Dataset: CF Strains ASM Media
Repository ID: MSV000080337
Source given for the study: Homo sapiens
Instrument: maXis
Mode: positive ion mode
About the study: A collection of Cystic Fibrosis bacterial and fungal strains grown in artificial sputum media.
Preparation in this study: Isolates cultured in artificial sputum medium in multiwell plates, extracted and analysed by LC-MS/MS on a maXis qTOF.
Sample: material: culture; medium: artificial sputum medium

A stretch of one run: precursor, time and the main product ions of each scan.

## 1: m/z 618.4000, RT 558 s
m/z (Th) = 103.988,139.038,165.097,264.268,270.749,284.936,294.139,296.151,335.221,393.972,407.246,421.258,477.985,540.008,557.397,615.573,616.588,618.400
height = 0.432,0.385,0.385,0.864,0.420,0.432,1.000,0.438,0.900,0.740,0.402,0.698,0.633,0.757,0.533,0.515,0.810,0.550

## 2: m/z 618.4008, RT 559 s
m/z (Th) = 95.083,122.107,211.095,228.131,240.047,252.279,263.175,264.269,280.168,294.133,353.960,455.992,475.990,477.983,505.285,540.008,604.592,618.408
height = 0.364,0.344,0.723,0.354,0.349,0.446,0.415,0.374,0.472,0.487,0.420,0.364,0.344,0.974,0.826,1.000,0.354,0.518

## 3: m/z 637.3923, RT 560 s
m/z (Th) = 193.091,209.078,211.097,227.089,247.054,251.094,264.275,269.101,271.118,272.122,294.192,305.156,325.170,334.161,356.169,577.403,635.377,637.390
height = 0.221,0.194,1.000,0.157,0.128,0.186,0.202,0.143,0.264,0.167,0.128,0.160,0.136,0.212,0.143,0.207,0.341,0.657

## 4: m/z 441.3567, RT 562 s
m/z (Th) = 101.059,106.049,119.086,120.084,125.026,125.060,147.116,151.145,180.113,203.022,205.137,237.142,281.281,328.192,341.322,399.243,419.757,441.355
height = 0.093,0.092,0.093,0.103,0.087,0.084,0.108,0.101,0.114,0.104,0.101,0.125,0.085,0.084,0.122,0.103,0.087,1.000

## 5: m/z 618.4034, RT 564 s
m/z (Th) = 121.102,193.076,203.095,205.133,208.936,211.102,264.273,295.133,335.180,335.221,357.261,421.259,445.263,477.987,540.012,557.404,558.020,618.398
height = 0.524,0.508,0.508,0.580,0.508,0.960,0.635,0.611,0.556,0.754,0.698,0.516,0.635,0.952,1.000,0.754,0.897,0.643

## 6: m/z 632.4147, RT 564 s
m/z (Th) = 209.081,211.099,244.131,251.092,269.108,290.136,291.141,308.150,403.214,416.286,516.332,520.287,570.372,571.414,572.390,573.396,630.402,632.414
height = 0.276,0.191,0.215,0.318,0.145,0.140,0.155,0.299,0.136,0.121,0.184,0.136,0.132,0.145,0.230,0.192,0.282,1.000

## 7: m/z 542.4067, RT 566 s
m/z (Th) = 128.073,139.076,156.069,167.076,183.065,185.082,218.118,240.122,240.195,258.134,264.123,282.135,311.296,370.260,434.251,482.385,483.386,540.552
height = 0.575,0.673,0.448,0.232,0.673,0.652,0.234,0.399,0.258,1.000,0.737,0.237,0.322,0.448,0.322,0.619,0.345,0.258

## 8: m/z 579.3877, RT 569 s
m/z (Th) = 87.048,96.086,124.112,184.075,194.131,265.256,335.118,356.151,365.421,447.246,464.260,465.245,467.264,468.266,517.351,541.444,577.373,579.387
height = 0.110,0.146,0.152,0.123,0.114,0.119,0.118,0.121,0.114,0.112,0.133,0.301,0.270,0.135,0.119,0.118,0.674,1.000

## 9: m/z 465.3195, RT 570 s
m/z (Th) = 141.054,142.058,145.064,148.077,155.011,157.052,170.977,184.072,195.074,227.142,239.160,317.276,351.183,353.195,354.203,378.311,463.306,465.319
height = 0.210,0.156,0.116,0.128,0.132,0.258,0.130,0.118,0.128,0.149,0.128,0.141,0.128,0.193,0.126,0.128,0.563,1.000

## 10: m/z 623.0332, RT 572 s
m/z (Th) = 109.101,244.133,252.277,264.270,265.271,275.170,331.951,393.970,415.976,436.268,450.229,475.997,477.988,540.006,558.026,619.612,620.376,623.034
height = 0.135,0.174,0.117,1.000,0.168,0.154,0.151,0.144,0.199,0.121,0.128,0.168,0.296,0.638,0.349,0.121,0.165,0.794

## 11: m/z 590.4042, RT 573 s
m/z (Th) = 133.084,148.969,176.818,177.090,183.065,223.101,261.158,265.177,306.134,309.214,322.169,364.178,366.158,478.279,479.287,534.366,543.273,590.404
height = 0.084,0.074,0.089,0.171,0.092,0.076,0.080,0.165,0.074,0.074,0.090,0.080,0.140,0.266,0.172,0.074,0.086,1.000

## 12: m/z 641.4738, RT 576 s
m/z (Th) = 207.141,216.146,234.151,235.153,262.145,263.156,264.269,274.143,278.141,280.156,281.159,283.122,474.289,477.322,478.324,534.309,584.390,639.435
height = 0.188,0.112,0.394,0.213,0.325,0.070,0.114,0.059,0.101,1.000,0.160,0.064,0.091,0.186,0.065,0.063,0.075,0.121

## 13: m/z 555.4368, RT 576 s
m/z (Th) = 150.130,150.155,163.113,177.089,179.072,181.125,197.083,208.137,209.136,221.050,236.130,237.132,254.140,264.270,265.278,386.246,446.254,448.265
height = 0.064,0.057,0.087,0.088,0.095,0.218,0.067,0.191,0.063,0.118,1.000,0.180,0.120,0.096,0.078,0.071,0.106,0.069

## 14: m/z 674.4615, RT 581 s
m/z (Th) = 108.085,142.113,200.101,235.248,237.145,260.114,279.091,293.173,344.177,463.279,535.484,560.322,562.331,609.588,620.405,671.467,672.457,674.459
height = 0.136,0.123,0.138,0.123,0.180,0.143,0.130,0.257,0.127,0.156,0.134,0.177,0.233,0.127,0.140,0.245,0.189,1.000

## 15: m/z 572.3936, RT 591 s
m/z (Th) = 175.109,177.089,202.125,220.134,221.043,248.128,251.911,266.139,348.142,400.243,401.243,457.309,460.265,461.278,513.371,569.425,570.441,572.391
height = 0.158,0.232,0.303,0.242,0.133,0.245,0.117,0.208,0.114,0.249,0.127,0.111,0.311,0.106,0.203,0.209,0.245,1.000

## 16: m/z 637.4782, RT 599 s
m/z (Th) = 223.145,251.140,269.151,270.155,335.195,353.209,363.262,381.278,395.293,423.284,424.291,465.333,466.334,525.353,553.421,577.459,578.458,637.479
height = 0.722,0.252,0.771,0.370,0.351,0.520,0.556,1.000,0.231,0.661,0.336,0.680,0.369,0.294,0.297,0.305,0.260,0.339

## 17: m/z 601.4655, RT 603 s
m/z (Th) = 146.143,147.121,163.111,193.124,221.142,239.121,241.157,249.162,258.162,322.164,349.230,371.246,435.309,487.400,497.276,574.449,579.180,601.464
height = 0.121,0.125,0.112,0.121,0.106,0.110,0.116,0.108,0.127,0.255,0.110,0.116,0.130,0.127,0.119,0.108,0.112,1.000

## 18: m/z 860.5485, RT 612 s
m/z (Th) = 121.066,184.076,360.178,360.217,361.163,376.177,377.189,378.196,471.242,521.383,563.227,800.533,801.540,856.565,857.569,858.528,858.640,860.549
height = 0.076,0.094,0.059,0.048,0.063,0.048,0.057,0.130,0.059,0.046,0.063,0.122,0.046,0.096,0.063,0.177,0.053,1.000

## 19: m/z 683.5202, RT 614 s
m/z (Th) = 216.141,244.135,262.145,280.154,288.123,289.132,290.139,306.136,308.152,309.153,310.153,325.163,326.159,364.214,365.223,494.343,574.335,628.450
height = 0.075,0.188,0.283,0.073,0.137,0.081,0.179,0.213,1.000,0.186,0.072,0.072,0.113,0.240,0.086,0.108,0.096,0.114

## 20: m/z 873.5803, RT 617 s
m/z (Th) = 98.066,117.093,130.105,209.100,264.280,313.091,423.713,427.190,448.257,518.490,575.508,727.525,750.486,812.526,813.560,814.564,871.593,873.578
height = 0.105,0.213,0.100,0.120,0.156,0.099,0.097,0.094,0.122,0.117,0.131,0.139,0.105,0.114,0.193,0.117,0.170,1.000

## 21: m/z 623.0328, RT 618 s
m/z (Th) = 117.094,236.132,264.270,282.282,290.931,291.193,395.986,420.317,455.992,456.986,477.994,540.012,558.022,620.383,620.452,621.381,621.450,623.034
height = 0.195,0.206,0.780,0.413,0.487,0.201,0.327,0.304,0.347,0.238,0.330,0.905,0.261,0.252,0.350,0.361,0.436,1.000

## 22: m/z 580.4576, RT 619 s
m/z (Th) = 150.092,163.113,165.127,188.105,190.125,192.138,193.144,209.121,216.103,218.116,220.099,225.074,236.127,246.115,262.110,264.127,265.125,497.279
height = 0.194,0.361,0.130,0.146,0.294,0.219,0.142,0.170,0.189,0.196,0.279,0.222,0.194,0.152,0.231,1.000,0.221,0.162

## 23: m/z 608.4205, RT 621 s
m/z (Th) = 177.054,207.068,209.082,221.049,225.077,227.090,239.057,297.221,310.313,383.164,493.278,493.315,495.290,545.374,547.404,605.402,606.407,608.424
height = 0.243,0.202,0.288,0.189,0.536,0.247,0.230,0.163,0.245,0.247,0.295,0.159,0.579,0.400,0.230,1.000,0.596,0.966

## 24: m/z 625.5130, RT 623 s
m/z (Th) = 87.044,149.062,152.112,206.969,211.131,223.062,223.157,239.063,264.120,264.270,300.293,455.203,477.992,540.011,581.369,622.028,622.104,623.034
height = 0.152,0.165,0.118,0.119,0.097,0.163,0.112,0.210,0.229,0.321,0.110,0.152,0.103,0.164,0.197,1.000,0.176,0.298

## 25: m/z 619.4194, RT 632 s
m/z (Th) = 115.081,165.980,188.037,264.312,282.277,415.982,426.331,455.995,477.994,507.291,538.451,540.012,558.013,564.365,617.427,617.468,617.551,619.421
height = 0.105,0.099,0.099,0.099,0.099,0.104,0.105,0.141,0.135,0.356,0.102,0.269,0.339,0.098,0.104,0.133,0.099,1.000

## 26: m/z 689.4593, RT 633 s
m/z (Th) = 87.044,124.088,127.156,184.074,242.291,250.246,309.138,377.179,389.242,549.489,577.340,604.451,614.452,686.628,687.424,687.460,687.538,689.464
height = 0.224,0.224,0.220,0.217,0.220,0.199,0.329,0.211,0.193,0.366,0.245,0.307,0.186,0.214,0.196,0.295,0.245,1.000

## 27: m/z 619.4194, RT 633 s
m/z (Th) = 195.102,264.270,264.306,287.948,290.961,291.996,311.948,318.247,414.006,476.007,477.988,507.291,508.294,540.008,558.026,611.352,616.439,619.424
height = 0.239,0.510,0.195,0.244,0.159,0.148,0.224,0.230,0.154,0.233,0.362,0.213,0.150,0.613,0.315,0.150,0.161,1.000

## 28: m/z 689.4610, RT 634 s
m/z (Th) = 128.151,129.055,137.056,184.097,236.133,238.117,291.236,309.133,315.219,395.380,435.289,549.487,550.491,551.492,646.373,686.441,687.478,689.463
height = 0.125,0.133,0.131,0.141,0.119,0.139,0.125,0.190,0.125,0.127,0.121,0.366,0.210,0.170,0.151,0.129,0.283,1.000

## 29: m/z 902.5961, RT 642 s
m/z (Th) = 87.047,203.129,217.182,261.199,295.113,342.215,396.199,413.198,469.251,621.291,738.567,762.509,783.549,898.615,899.597,899.615,900.868,902.598
height = 0.130,0.108,0.116,0.107,0.105,0.121,0.116,0.116,0.141,0.143,0.139,0.108,0.114,0.130,0.112,0.155,0.119,1.000

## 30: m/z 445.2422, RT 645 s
m/z (Th) = 110.035,121.027,123.120,125.062,133.108,149.024,257.173,263.163,279.181,383.187,387.194,389.340,394.436,399.229,399.260,400.245,443.335,445.245
height = 0.174,0.146,0.180,0.146,0.171,0.560,0.163,0.140,0.134,0.149,0.169,0.197,0.137,0.254,0.286,0.169,0.249,1.000

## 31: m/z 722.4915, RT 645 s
m/z (Th) = 87.043,164.008,184.076,221.082,267.089,268.090,285.094,542.487,563.500,577.519,585.485,609.353,662.465,666.483,671.425,719.471,720.469,722.486
height = 0.251,0.479,0.264,0.238,0.291,0.212,0.283,0.327,0.471,0.335,0.272,0.372,0.209,0.387,0.330,0.445,0.416,1.000

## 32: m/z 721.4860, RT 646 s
m/z (Th) = 164.009,184.075,195.100,220.980,249.075,264.272,266.271,267.088,283.084,285.097,341.161,577.512,578.522,659.630,666.483,703.408,719.477,721.485
height = 0.243,0.227,0.182,0.153,0.137,0.207,0.167,0.317,0.228,0.148,0.175,0.217,0.245,0.142,0.197,0.137,0.293,1.000

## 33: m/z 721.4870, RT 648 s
m/z (Th) = 95.090,115.075,148.935,184.075,249.077,262.145,265.075,265.274,267.090,308.143,521.537,542.488,550.469,577.520,582.500,717.602,719.470,721.488
height = 0.212,0.207,0.174,0.256,0.238,0.184,0.187,0.225,0.251,0.182,0.187,0.312,0.202,0.524,0.184,0.312,0.514,1.000

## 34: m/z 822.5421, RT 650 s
m/z (Th) = 87.042,151.921,184.070,245.922,259.101,283.116,324.129,332.155,391.256,538.372,638.601,760.523,764.562,818.557,819.519,819.586,820.541,822.543
height = 0.317,0.285,0.427,0.340,0.266,0.960,0.270,0.277,0.288,0.277,0.266,0.350,0.288,0.336,0.956,0.478,0.716,1.000

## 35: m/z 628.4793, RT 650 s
m/z (Th) = 90.922,149.066,151.073,167.075,179.071,184.062,197.082,221.048,223.060,239.055,241.072,251.130,277.109,281.094,295.123,297.136,371.261,626.448
height = 0.135,0.145,0.207,0.137,0.211,0.123,0.354,0.285,0.605,0.420,1.000,0.125,0.123,0.131,0.295,0.189,0.148,0.195

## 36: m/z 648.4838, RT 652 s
m/z (Th) = 95.087,177.089,188.107,190.122,226.126,227.128,245.114,264.271,286.143,287.146,304.159,322.167,332.219,378.227,379.238,406.224,407.225,648.478
height = 0.205,0.278,0.429,0.264,0.224,0.224,0.238,0.719,1.000,0.399,0.898,0.302,0.245,0.648,0.285,0.719,0.318,0.450

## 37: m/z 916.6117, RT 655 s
m/z (Th) = 81.028,124.088,131.036,184.080,189.074,251.145,378.200,433.238,461.356,682.009,687.460,750.479,855.598,858.604,910.017,912.021,914.601,916.613
height = 0.106,0.088,0.148,0.076,0.074,0.110,0.177,0.072,0.090,0.077,0.091,0.072,0.083,0.072,0.072,0.074,0.236,1.000

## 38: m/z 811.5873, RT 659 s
m/z (Th) = 109.105,158.126,184.074,262.164,293.156,334.167,362.163,393.297,443.268,498.341,625.517,679.475,749.519,798.707,808.577,809.405,809.585,809.818
height = 0.117,0.125,1.000,0.115,0.135,0.137,0.205,0.145,0.129,0.135,0.264,0.137,0.169,0.119,0.229,0.129,0.189,0.155

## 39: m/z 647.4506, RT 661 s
m/z (Th) = 149.062,165.057,190.126,193.051,211.061,229.073,264.268,276.161,286.145,304.155,322.170,363.172,378.232,475.304,535.325,536.335,587.432,647.450
height = 0.097,0.110,0.218,0.182,0.327,0.455,0.155,0.110,0.205,0.243,0.151,0.090,0.100,0.121,0.268,0.156,0.202,1.000

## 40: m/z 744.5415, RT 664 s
m/z (Th) = 184.078,213.080,257.843,260.170,280.155,309.155,484.311,603.534,604.532,605.545,606.553,630.398,631.412,631.499,632.425,700.414,742.525,744.538
height = 0.154,0.060,0.060,0.087,0.063,0.061,0.067,0.250,0.157,0.223,0.101,0.075,0.128,0.077,0.105,0.112,0.161,1.000

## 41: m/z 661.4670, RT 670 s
m/z (Th) = 111.116,137.115,176.955,179.077,264.269,266.121,288.231,295.187,352.257,407.283,416.286,437.207,477.314,478.322,548.414,658.504,658.609,661.467
height = 0.114,0.096,0.093,0.102,0.097,0.097,0.105,0.168,0.124,0.210,0.112,0.168,0.131,0.117,0.095,0.105,0.120,1.000

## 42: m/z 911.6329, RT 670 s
m/z (Th) = 131.031,169.080,173.121,283.023,307.227,311.114,319.085,390.164,394.819,416.231,440.250,462.240,508.274,572.396,679.489,787.660,909.571,911.636
height = 0.169,0.160,0.204,0.163,0.189,0.177,0.201,0.169,0.177,0.237,0.201,0.201,0.222,0.204,0.177,0.263,0.234,1.000

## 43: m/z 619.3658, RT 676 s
m/z (Th) = 89.062,137.138,252.274,264.269,331.957,332.934,351.961,382.311,393.975,455.981,477.992,508.499,529.456,540.012,559.516,561.463,573.358,619.367
height = 0.233,0.202,0.192,0.265,0.243,0.199,0.196,0.208,0.252,0.281,0.233,0.196,0.186,0.590,0.221,0.233,0.233,1.000

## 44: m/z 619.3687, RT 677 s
m/z (Th) = 117.090,188.004,225.166,246.933,262.264,264.270,265.312,274.989,340.368,353.310,540.016,545.383,558.002,571.399,573.365,616.545,617.455,619.367
height = 0.297,0.297,0.327,0.292,0.312,0.525,0.391,0.346,0.302,0.327,0.807,0.287,0.366,0.277,0.312,0.312,0.366,1.000

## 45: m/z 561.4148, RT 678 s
m/z (Th) = 156.953,190.970,246.765,282.281,294.100,306.305,310.320,337.162,380.682,441.295,449.294,450.331,536.360,544.252,558.502,559.388,559.520,561.413
height = 0.148,0.146,0.172,0.587,0.156,0.206,0.632,0.225,0.151,0.172,0.296,0.161,0.172,0.153,0.230,0.524,0.709,1.000

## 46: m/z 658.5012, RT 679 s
m/z (Th) = 179.070,225.078,226.074,432.236,450.997,477.323,544.364,545.362,545.416,546.379,547.377,549.339,550.360,601.432,601.471,655.494,656.488,658.503
height = 0.117,0.121,0.063,0.142,0.086,0.060,0.182,0.086,0.079,0.210,0.091,0.078,0.061,0.059,0.061,0.071,0.714,1.000

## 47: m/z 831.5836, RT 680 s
m/z (Th) = 87.046,184.077,214.157,226.122,249.112,264.273,288.157,333.123,334.164,350.163,352.176,717.448,770.534,797.509,805.800,828.584,829.583,831.591
height = 0.559,0.309,0.309,0.309,0.294,0.574,0.603,0.338,0.343,0.382,0.485,0.329,0.407,0.417,0.299,0.397,1.000,0.378

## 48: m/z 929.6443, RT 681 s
m/z (Th) = 101.061,117.090,200.120,203.128,217.137,305.974,320.225,387.185,532.351,696.517,697.462,706.573,825.532,839.089,869.632,873.553,926.648,929.637
height = 0.164,0.117,0.117,0.126,0.115,0.150,0.150,0.138,0.138,0.133,0.117,0.117,0.133,0.117,0.129,0.119,0.126,1.000

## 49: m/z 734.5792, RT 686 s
m/z (Th) = 45.936,100.111,133.092,184.076,260.131,262.145,299.201,345.183,346.190,363.201,391.301,409.275,451.256,469.247,589.354,695.480,731.395,732.479
height = 0.115,0.108,0.134,1.000,0.169,0.121,0.153,0.246,0.123,0.141,0.104,0.121,0.110,0.119,0.110,0.114,0.125,0.114

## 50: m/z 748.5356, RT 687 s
m/z (Th) = 184.075,202.058,251.092,253.106,320.152,576.388,603.545,605.560,606.549,636.400,666.535,688.508,689.516,702.410,744.545,745.546,746.538,748.532
height = 0.132,0.092,0.193,0.107,0.207,0.101,0.089,0.141,0.095,0.105,0.303,0.512,0.196,0.138,0.265,0.222,0.099,1.000

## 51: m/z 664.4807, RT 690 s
m/z (Th) = 149.136,188.023,203.132,227.089,264.274,282.278,359.855,551.319,552.337,565.749,603.522,607.395,648.625,660.510,661.467,662.466,662.608,664.485
height = 0.122,0.120,0.227,0.146,0.144,0.118,0.124,0.194,0.118,0.124,0.117,0.324,0.157,0.130,1.000,0.678,0.186,0.992

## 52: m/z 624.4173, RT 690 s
m/z (Th) = 95.089,264.268,267.953,271.938,376.099,383.142,413.982,439.205,441.218,458.657,495.268,496.271,531.883,540.007,551.330,558.023,620.418,622.026
height = 0.118,0.187,0.106,0.110,0.108,0.108,0.178,0.234,0.111,0.106,0.612,0.154,0.106,0.257,0.309,0.105,0.149,1.000

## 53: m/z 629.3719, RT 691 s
m/z (Th) = 170.009,189.103,206.891,255.157,299.144,302.236,313.273,374.250,441.218,442.191,496.272,545.372,551.690,557.424,568.332,575.496,626.555,629.374
height = 0.051,0.047,0.056,0.055,0.053,0.054,0.069,0.053,0.050,0.053,0.050,0.067,0.048,0.051,0.048,0.050,0.061,1.000

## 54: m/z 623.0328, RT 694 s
m/z (Th) = 185.026,272.916,289.221,308.295,353.949,393.975,413.966,415.972,455.992,495.285,526.266,540.009,558.013,580.287,608.398,619.603,621.377,623.032
height = 0.376,0.354,0.343,0.348,0.371,0.455,0.354,0.343,0.455,0.449,0.354,0.601,0.562,0.388,0.421,1.000,0.365,0.831

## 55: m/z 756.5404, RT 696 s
m/z (Th) = 103.856,136.118,146.986,161.064,161.844,163.965,184.075,186.087,207.038,299.062,300.067,351.144,359.028,408.198,500.291,672.549,753.970,756.532
height = 0.047,0.051,0.051,0.064,0.049,0.048,1.000,0.051,0.047,0.078,0.048,0.049,0.109,0.048,0.049,0.048,0.063,0.091

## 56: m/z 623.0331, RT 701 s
m/z (Th) = 121.071,139.110,264.246,264.268,308.336,331.949,340.357,355.367,373.957,412.991,434.145,456.005,527.341,540.004,604.617,619.368,620.370,623.030
height = 0.376,0.389,0.604,0.456,0.329,0.335,0.349,0.376,0.376,0.382,0.416,0.349,0.382,1.000,0.376,0.443,0.631,0.698

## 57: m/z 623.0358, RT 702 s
m/z (Th) = 83.109,133.085,248.926,264.266,265.275,282.285,284.118,289.950,313.298,413.989,477.989,518.015,540.001,558.019,559.030,619.372,620.350,623.030
height = 0.183,0.165,0.209,0.330,0.236,0.174,0.221,0.168,0.177,0.168,0.177,0.200,1.000,0.410,0.209,0.348,0.230,0.755

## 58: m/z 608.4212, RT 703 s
m/z (Th) = 117.090,123.113,221.151,229.096,265.272,291.151,321.921,325.329,389.344,392.315,419.114,539.738,563.807,605.488,605.585,606.412,606.547,608.419
height = 0.052,0.048,0.045,0.043,0.044,0.055,0.037,0.036,0.036,0.042,0.036,0.043,0.063,0.036,0.069,0.065,0.054,1.000

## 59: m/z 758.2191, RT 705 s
m/z (Th) = 147.066,149.046,167.052,184.074,221.088,225.044,239.094,281.051,299.062,300.065,301.063,344.978,355.073,359.028,361.025,415.039,433.048,504.109
height = 0.080,0.101,0.088,1.000,0.107,0.084,0.139,0.092,0.256,0.157,0.109,0.098,0.222,0.077,0.082,0.102,0.077,0.133

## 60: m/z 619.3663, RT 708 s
m/z (Th) = 99.086,122.112,123.997,128.106,132.982,219.172,279.230,291.941,363.261,380.312,393.970,477.981,478.066,527.354,560.950,575.278,617.594,619.369
height = 0.215,0.332,0.247,0.263,0.239,0.263,0.235,0.255,0.300,0.215,0.320,0.231,0.243,0.255,0.235,0.251,0.227,1.000

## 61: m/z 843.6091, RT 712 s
m/z (Th) = 119.958,233.067,258.156,260.164,264.264,298.108,351.146,366.170,379.252,399.233,416.283,533.325,563.242,566.431,649.482,768.416,783.592,843.609
height = 0.115,0.099,0.127,0.195,0.103,0.131,0.098,0.099,0.115,0.112,0.098,0.105,0.099,0.103,0.153,0.096,0.115,1.000

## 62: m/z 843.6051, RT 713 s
m/z (Th) = 147.118,184.083,200.120,200.145,203.131,219.113,264.264,411.211,429.097,445.101,479.349,520.424,539.382,604.376,628.460,783.572,810.330,843.605
height = 0.115,0.095,0.111,0.111,0.102,0.093,0.095,0.097,0.109,0.093,0.097,0.102,0.104,0.133,0.104,0.139,0.095,1.000

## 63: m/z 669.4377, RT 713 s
m/z (Th) = 100.038,153.806,194.158,229.147,261.247,264.282,281.177,282.284,310.286,318.204,380.219,533.323,592.390,624.559,665.554,665.949,667.417,669.438
height = 0.108,0.112,0.120,0.114,0.142,0.118,0.118,0.122,0.138,0.110,0.138,0.104,0.118,0.162,0.124,0.120,0.104,1.000

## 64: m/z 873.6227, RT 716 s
m/z (Th) = 203.129,216.166,233.173,261.167,266.248,274.218,288.211,305.095,420.203,760.549,768.569,784.717,808.569,825.579,826.548,870.602,871.614,873.619
height = 0.240,0.252,0.212,0.216,0.260,0.228,0.280,0.260,0.484,0.220,0.216,0.256,0.344,0.224,0.216,0.388,0.492,1.000

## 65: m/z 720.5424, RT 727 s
m/z (Th) = 232.137,280.153,306.137,324.149,384.165,392.284,414.249,496.290,538.341,549.403,564.420,576.507,577.518,578.511,579.535,608.414,609.419,720.542
height = 0.090,0.089,0.093,0.108,0.109,0.087,0.073,0.393,0.073,0.083,0.082,0.093,0.134,0.084,0.095,0.180,0.153,1.000

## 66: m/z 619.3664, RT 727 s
m/z (Th) = 121.108,145.088,184.070,205.058,269.263,287.075,300.161,311.184,331.952,352.947,413.986,475.993,501.474,540.008,551.332,593.195,617.485,619.372
height = 0.238,0.189,0.180,0.220,0.192,0.186,0.183,0.164,0.173,0.164,0.223,0.201,0.161,0.220,0.167,0.183,0.177,1.000

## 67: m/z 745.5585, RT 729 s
m/z (Th) = 108.090,117.957,121.101,160.076,167.983,185.075,185.998,195.005,339.296,433.350,463.207,518.985,591.362,603.545,604.540,606.560,707.045,745.556
height = 0.189,0.151,0.109,0.125,0.115,0.143,0.151,0.147,0.113,0.107,0.111,0.113,0.109,0.254,0.274,0.163,0.111,1.000

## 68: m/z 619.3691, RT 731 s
m/z (Th) = 120.988,182.192,233.122,249.118,306.290,307.220,351.954,361.214,416.404,458.968,459.479,477.995,540.002,574.366,575.464,599.028,616.583,619.366
height = 0.181,0.188,0.205,0.201,0.201,0.232,0.205,0.191,0.174,0.208,0.174,0.205,0.201,0.211,0.188,0.191,0.349,1.000

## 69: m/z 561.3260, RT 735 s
m/z (Th) = 135.007,184.893,226.953,261.923,282.281,293.213,310.312,313.165,353.100,373.191,437.182,504.514,515.325,536.032,558.529,559.382,559.518,561.324
height = 0.125,0.116,0.125,0.129,0.107,0.111,0.154,0.143,0.109,0.116,0.118,0.116,0.188,0.102,0.122,0.587,0.673,1.000

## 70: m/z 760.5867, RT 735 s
m/z (Th) = 146.978,184.077,185.081,195.008,221.085,239.056,281.053,283.060,299.065,300.065,361.023,415.040,429.096,430.089,475.008,505.104,757.018,758.558
height = 0.113,1.000,0.128,0.171,0.134,0.080,0.120,0.105,0.156,0.130,0.099,0.119,0.157,0.107,0.099,0.166,0.080,0.094

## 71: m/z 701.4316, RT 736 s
m/z (Th) = 93.073,97.083,115.133,131.034,151.151,157.105,175.149,181.092,184.075,185.075,248.125,255.167,324.066,357.944,419.294,563.501,698.484,701.432
height = 0.136,0.127,0.159,0.185,0.138,0.125,0.131,0.140,1.000,0.151,0.127,0.142,0.125,0.131,0.129,0.293,0.142,0.284

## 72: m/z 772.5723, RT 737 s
m/z (Th) = 115.116,131.030,179.102,184.076,189.075,194.143,207.135,226.254,261.165,322.186,334.207,335.218,391.280,392.294,587.513,627.534,768.564,772.570
height = 0.166,0.151,0.159,0.231,0.161,0.176,0.171,0.183,0.151,0.159,0.176,0.406,0.370,0.264,0.163,0.231,0.161,1.000

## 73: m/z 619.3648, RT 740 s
m/z (Th) = 184.893,269.936,289.951,359.219,369.226,382.226,455.996,515.738,540.000,540.117,543.268,558.009,558.089,574.399,616.452,617.389,617.447,619.363
height = 0.165,0.188,0.191,0.191,0.184,0.175,0.184,0.178,0.265,0.201,0.178,0.197,0.194,0.207,0.184,0.175,0.172,1.000

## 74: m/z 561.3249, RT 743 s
m/z (Th) = 107.089,116.073,122.022,154.057,310.303,358.762,385.224,399.179,436.990,457.272,475.258,515.321,516.324,554.265,559.381,559.454,559.514,561.323
height = 0.098,0.102,0.110,0.096,0.102,0.120,0.130,0.094,0.106,0.161,0.094,0.205,0.108,0.112,1.000,0.114,0.435,0.350
